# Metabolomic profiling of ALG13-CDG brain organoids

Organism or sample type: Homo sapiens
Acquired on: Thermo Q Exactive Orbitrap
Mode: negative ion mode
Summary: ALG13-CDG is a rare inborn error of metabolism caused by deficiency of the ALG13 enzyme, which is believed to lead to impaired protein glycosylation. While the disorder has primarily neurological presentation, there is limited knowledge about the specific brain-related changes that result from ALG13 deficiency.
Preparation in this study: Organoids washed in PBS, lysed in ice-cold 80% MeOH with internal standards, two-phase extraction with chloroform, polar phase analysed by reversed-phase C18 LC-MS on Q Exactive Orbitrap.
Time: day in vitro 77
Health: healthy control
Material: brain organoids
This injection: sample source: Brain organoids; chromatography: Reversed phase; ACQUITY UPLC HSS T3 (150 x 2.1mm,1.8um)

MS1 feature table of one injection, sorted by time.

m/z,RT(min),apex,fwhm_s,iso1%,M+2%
116.929,0.77,9.7e6,2,-,-
115.921,0.77,3.3e6,2,-,-
322.187,0.77,6.6e5,2,-,-
73.030,0.78,3.9e6,6,4,-
157.016,0.78,9.1e5,6,-,-
158.008,0.78,6.5e5,8,-,-
87.045,0.79,1.3e7,4,5,-
132.924,0.79,4.3e6,3,-,-
99.926,0.79,3.8e6,3,-,-
113.926,0.79,2.0e6,2,-,-
131.944,0.79,1.9e6,3,-,-
307.904,0.79,1.8e6,2,-,-
101.061,0.79,1.7e6,24,-,-
200.859,0.79,1.6e6,2,-,-
230.869,0.79,1.1e6,2,-,-
216.854,0.80,2.1e6,5,-,-
258.864,0.80,4.7e5,3,-,-
141.017,0.82,1.1e7,6,-,-
174.934,0.83,1.3e6,8,-,-
72.009,0.83,9.8e5,19,-,-
87.045,0.84,1.0e7,2,-,-
87.045,0.86,8.7e6,3,-,-
155.002,0.87,1.3e6,9,-,-
141.017,0.88,6.5e6,4,-,-
140.012,0.88,5.6e5,9,-,-
202.988,0.92,5.6e6,4,6,-
393.963,0.92,3.9e6,4,10,-
121.030,0.92,2.4e6,47,-,-
392.965,0.92,2.0e6,4,-,-
274.918,0.92,9.2e5,4,-,-
236.992,0.92,8.4e5,4,15,16
379.947,0.92,7.6e5,4,-,-
258.940,0.92,6.0e5,4,18,15
188.011,0.92,5.5e5,4,-,-
334.976,0.92,5.5e5,4,-,-
174.993,0.92,5.3e5,4,-,-
202.027,0.93,5.2e6,4,17,7
359.014,0.93,4.9e6,4,-,-
187.010,0.93,4.6e6,4,5,16
374.992,0.93,3.5e6,4,10,58
377.985,0.93,2.9e6,4,-,-
335.974,0.93,2.0e6,4,9,16
189.980,0.93,1.5e6,4,-,-
220.996,0.93,1.1e6,4,-,-
344.998,0.93,9.0e5,4,-,-
394.960,0.93,7.5e5,4,-,-
329.021,0.93,7.4e5,3,27,31
378.983,0.93,7.2e5,4,-,-
363.969,0.93,6.8e5,4,-,-
517.005,0.93,5.4e5,2,-,-
321.959,0.93,5.3e5,4,-,-
501.027,0.93,5.1e5,2,-,-
360.976,0.93,4.9e5,4,-,-
535.975,0.93,4.6e5,3,-,-
379.982,0.93,4.2e5,4,-,-
343.036,0.94,3.7e6,3,19,25
361.011,0.94,7.4e5,3,-,-
301.026,0.94,6.4e5,3,-,-
174.002,0.94,5.2e5,5,-,-
316.978,0.95,2.7e6,3,-,-
269.013,0.95,1.6e6,3,-,-
441.018,0.95,1.5e6,2,-,-
284.990,0.95,1.3e6,3,-,-
318.974,0.95,1.0e6,3,-,-
475.967,0.95,9.9e5,2,-,-
456.996,0.95,9.6e5,2,-,-
303.961,0.95,7.8e5,3,-,-
425.040,0.95,6.0e5,2,-,-
474.969,0.95,4.6e5,3,-,-
283.028,0.96,1.4e7,3,5,14
299.006,0.96,1.1e7,3,8,2
317.976,0.96,6.2e6,4,8,-
381.009,0.96,5.1e6,3,12,6
399.980,0.96,3.7e6,3,11,-
398.982,0.96,1.2e6,3,-,-
284.029,0.96,1.2e6,3,24,-
433.019,0.96,8.9e5,2,-,-
351.015,0.96,8.3e5,3,-,-
523.022,0.96,7.6e5,2,-,-
314.980,0.96,7.2e5,3,-,-
467.968,0.96,6.6e5,2,-,-
541.992,0.96,6.3e5,2,-,-
366.994,0.96,5.9e5,2,-,-
605.025,0.96,5.7e5,2,-,-
112.986,0.96,4.8e5,4,-,-
538.999,0.96,4.8e5,2,-,-
448.997,0.96,4.4e5,2,-,-
385.964,0.96,4.4e5,2,-,-
127.001,0.97,8.9e6,14,-,-
365.031,0.97,7.7e6,3,11,13
447.035,0.97,5.9e6,3,19,15
481.983,0.97,4.7e6,3,12,-
463.012,0.97,3.7e6,3,10,12
545.016,0.97,1.9e6,5,11,11
529.039,0.97,1.6e6,4,26,13
396.983,0.97,9.3e5,5,-,-
563.987,0.97,8.8e5,5,-,-
611.042,0.97,8.5e5,3,17,-
478.987,0.98,1.4e6,5,15,89
627.018,0.98,1.3e6,5,17,-
